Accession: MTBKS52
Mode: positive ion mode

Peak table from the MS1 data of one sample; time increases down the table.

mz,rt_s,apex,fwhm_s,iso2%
609.608,981,2.6e1,4,-
583.484,981,1.0e1,3,-
664.676,982,2.4e1,4,-
615.551,982,1.7e1,5,-
142.988,982,1.1e1,3,-
273.169,982,2.7e1,7,-
141.959,982,1.9e1,8,-
636.635,983,3.3e1,9,-
658.615,983,3.2e1,4,-
548.510,983,2.7e1,3,-
546.504,983,2.1e1,7,-
715.190,983,1.7e1,4,-
932.627,983,1.6e1,8,-
508.500,983,1.4e1,9,-
146.982,983,4.0e1,35,-
139.987,983,3.2e1,11,-
406.339,983,2.7e1,5,-
536.516,983,2.5e1,5,-
672.645,983,2.1e1,7,-
549.502,983,2.0e1,7,-
184.987,984,3.3e1,8,-
595.587,984,2.8e1,4,-
674.643,984,2.2e1,6,-
531.417,984,1.7e1,4,-
399.319,984,1.5e1,7,-
145.960,984,1.3e1,6,-
721.731,984,1.0e1,4,-
142.101,984,9.1e0,6,-
671.680,984,7.5e0,6,-
754.730,984,6.0e0,4,-
243.886,984,2.6e1,8,-
652.667,984,2.3e1,9,-
569.568,984,1.7e1,6,-
837.603,984,1.5e1,4,-
637.286,984,1.1e1,3,-
618.591,985,3.7e1,4,-
112.517,985,1.3e1,5,-
105.954,985,1.3e1,9,-
552.553,985,3.4e1,11,-
927.237,985,2.0e1,5,-
